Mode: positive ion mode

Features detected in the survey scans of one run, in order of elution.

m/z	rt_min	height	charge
424.377	17.36	1.3e1	-
534.494	17.37	4.8e1	-
445.312	17.37	3.3e1	-
702.684	17.37	3.2e1	-
273.160	17.37	3.1e1	-
441.296	17.37	2.8e1	-
359.232	17.37	1.5e1	-
567.559	17.38	3.8e1	-
512.522	17.38	3.3e1	-
509.481	17.38	2.7e1	-
528.536	17.38	2.4e1	-
422.351	17.38	1.4e1	-
498.379	17.38	1.4e1	-
593.577	17.39	4.5e1	-
649.634	17.39	4.1e1	-
625.644	17.39	2.9e1	-
721.527	17.39	2.1e1	-
514.523	17.39	1.8e1	-
585.599	17.39	1.6e1	-
698.207	17.39	1.0e1	-
399.300	17.39	4.3e1	-
102.128	17.39	4.0e1	-
708.509	17.39	3.9e1	-
704.702	17.39	3.7e1	-
677.670	17.39	3.3e1	-
547.493	17.39	3.1e1	-
747.538	17.39	2.5e1	-
625.542	17.39	1.5e1	-
401.283	17.40	4.8e1	-
553.542	17.40	4.1e1	-
577.536	17.40	3.9e1	-
586.530	17.40	3.5e1	-
617.567	17.40	3.4e1	-
700.663	17.40	3.2e1	-
498.495	17.40	2.6e1	-
504.438	17.40	2.2e1	-
714.681	17.40	2.0e1	-
226.950	17.40	1.9e1	-
692.519	17.40	1.7e1	-
508.481	17.41	4.3e1	-
560.511	17.41	4.2e1	-
313.229	17.41	4.2e1	-
102.088	17.41	2.7e1	-
494.470	17.41	2.7e1	-
129.986	17.41	2.7e1	-
720.544	17.41	1.5e1	-
522.491	17.42	4.4e1	-
506.460	17.42	2.5e1	-
574.524	17.43	4.8e1	-
764.519	17.43	4.5e1	-
549.501	17.43	3.3e1	-
533.468	17.43	2.7e1	-
720.728	17.43	2.5e1	-
357.260	17.44	5.0e1	-
666.690	17.44	3.7e1	-
673.635	17.44	2.1e1	-
491.420	17.44	1.7e1	-
652.668	17.45	5.1e1	-
644.605	17.45	5.1e1	-
656.607	17.45	4.3e1	-
546.496	17.45	3.9e1	-
598.617	17.45	2.1e1	-
158.967	17.45	1.7e1	-
331.204	17.45	1.6e1	-
173.079	17.45	1.4e1	-
660.627	17.45	5.2e1	-
579.545	17.45	4.9e1	-
560.501	17.45	4.7e1	-
613.493	17.45	4.7e1	-
813.480	17.45	4.2e1	-
690.675	17.45	4.1e1	-
445.311	17.45	3.5e1	-
537.512	17.45	3.1e1	-
583.596	17.45	3.1e1	-
273.165	17.45	2.9e1	-
589.551	17.45	2.6e1	-
689.680	17.45	2.0e1	-
452.402	17.45	1.7e1	-
761.584	17.45	1.6e1	-
149.931	17.45	1.4e1	-
524.509	17.46	5.3e1	-
575.523	17.46	3.7e1	-
692.696	17.46	3.6e1	-
772.462	17.46	3.5e1	-
542.555	17.46	2.2e1	-
491.433	17.46	1.6e1	-
548.516	17.47	5.1e1	-
623.628	17.47	4.0e1	-
543.450	17.47	2.3e1	-
701.678	17.47	2.1e1	-
102.090	17.47	1.8e1	-
732.732	17.47	1.7e1	-
746.741	17.47	1.7e1	-
124.086	17.47	1.2e1	-
607.585	17.48	4.6e1	-
688.668	17.48	4.2e1	-
658.621	17.48	4.1e1	1
664.450	17.48	2.1e1	-
217.102	17.49	4.2e1	-
704.693	17.49	2.9e1	-
